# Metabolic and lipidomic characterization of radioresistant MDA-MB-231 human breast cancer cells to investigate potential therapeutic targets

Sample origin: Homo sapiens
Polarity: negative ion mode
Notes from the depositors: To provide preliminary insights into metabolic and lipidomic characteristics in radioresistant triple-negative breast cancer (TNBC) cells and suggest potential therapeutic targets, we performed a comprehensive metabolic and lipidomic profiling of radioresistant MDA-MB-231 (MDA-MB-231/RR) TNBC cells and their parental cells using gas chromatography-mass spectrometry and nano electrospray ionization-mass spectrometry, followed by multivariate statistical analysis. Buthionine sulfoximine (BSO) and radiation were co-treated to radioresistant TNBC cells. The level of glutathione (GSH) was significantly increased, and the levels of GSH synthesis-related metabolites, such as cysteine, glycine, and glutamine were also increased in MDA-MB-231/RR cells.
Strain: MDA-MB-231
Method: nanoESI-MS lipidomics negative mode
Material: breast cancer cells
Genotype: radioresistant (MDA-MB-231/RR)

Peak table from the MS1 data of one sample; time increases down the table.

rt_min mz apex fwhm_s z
0.49 834.2 4.2e3 9 -
0.49 764.4 3.9e3 6 1
0.49 1062.1 3.2e3 1 -
0.49 404.2 2.9e3 2 -
0.49 642.1 2.9e3 6 -
0.49 583.7 6.1e3 2 -
0.49 617.0 5.0e3 10 -
0.49 579.0 4.6e3 10 -
0.49 722.5 4.0e3 4 -
0.49 667.2 3.9e3 6 -
0.49 774.7 3.5e3 2 -
0.49 534.0 3.5e3 7 -
0.49 745.6 3.3e3 4 -
0.49 654.5 3.2e3 4 1
0.49 536.5 7.1e3 3 -
0.49 606.9 7.1e3 7 -
0.49 783.2 3.2e3 11 -
0.50 611.0 7.0e3 7 -
0.50 608.3 6.6e3 7 -
0.50 535.9 6.1e3 9 -
0.50 805.3 3.6e3 8 -
0.50 1038.1 3.2e3 4 1
0.50 595.2 6.8e3 5 -
0.50 587.8 6.4e3 8 1
0.50 551.0 3.5e3 3 -
0.50 644.1 3.0e3 5 -
0.50 1030.4 3.0e3 2 -
0.50 559.1 6.8e3 3 -
0.50 592.1 6.0e3 5 -
0.50 888.5 3.6e3 5 -
0.50 508.7 3.4e3 3 -
0.50 626.1 3.3e3 13 -
0.50 1093.3 3.0e3 2 -
0.50 612.1 6.0e3 7 -
0.50 614.3 5.3e3 3 -
0.50 784.7 4.5e3 3 -
0.50 776.4 3.9e3 3 -
0.50 599.0 3.1e3 9 -
0.50 560.0 4.8e3 19 -
0.50 600.3 4.2e3 4 -
0.51 758.0 4.8e3 7 -
0.51 833.9 3.6e3 6 -
0.51 742.5 3.5e3 3 -
0.51 580.2 6.1e3 8 -
0.51 613.0 5.3e3 11 -
0.51 761.8 3.9e3 2 -
0.51 774.2 3.6e3 3 -
0.51 1069.1 3.5e3 8 -
0.51 569.5 3.2e3 1 -
0.51 886.7 5.4e3 2 -
0.51 580.7 5.0e3 4 -
0.51 836.5 3.6e3 5 -
0.51 551.5 3.3e3 6 -
0.51 628.2 3.2e3 9 -
0.51 1086.2 2.9e3 7 -
0.51 508.9 4.9e3 3 -
0.51 784.1 4.7e3 10 -
0.51 568.9 3.7e3 5 -
0.51 1039.6 3.2e3 1 -
0.51 665.8 3.1e3 2 -
0.51 628.1 2.9e3 6 -
0.51 567.1 5.2e3 4 -
0.51 766.5 4.8e3 7 -
0.51 748.3 4.6e3 7 -
0.51 579.9 4.4e3 3 -
0.51 1042.8 3.5e3 6 -
0.52 718.5 6.8e3 4 1
0.52 808.2 6.4e3 1 -
0.52 831.7 4.3e3 6 -
0.52 809.8 3.9e3 11 -
0.52 568.2 6.6e3 7 -
0.52 539.0 6.1e3 2 -
0.52 589.0 3.8e3 7 -
0.52 630.0 3.2e3 4 -
0.52 635.1 3.1e3 6 -
0.52 540.3 3.0e3 2 -
0.52 577.8 5.7e3 7 -
0.52 556.9 4.7e3 10 -
0.52 784.2 4.6e3 16 -
0.52 766.6 3.8e3 6 1
0.52 816.4 3.2e3 11 1
0.52 774.4 3.2e3 8 -
0.52 746.4 3.1e3 3 -
0.52 807.1 6.6e3 4 -
0.52 576.1 5.1e3 5 -
0.52 784.1 4.5e3 11 -
0.52 511.1 4.2e3 8 -
0.52 1064.6 3.9e3 9 -
0.52 811.4 2.9e3 3 -
0.53 818.4 7.2e3 3 -
0.53 887.6 6.8e3 3 -
0.53 808.4 6.5e3 7 -
0.53 790.5 5.8e3 1 -
0.53 550.1 4.9e3 5 -
0.53 863.5 3.9e3 4 -
0.53 864.6 3.8e3 9 -
0.53 533.7 3.5e3 9 -
0.53 721.5 3.4e3 4 -
0.53 790.7 3.4e3 2 -
0.53 832.9 3.2e3 10 -
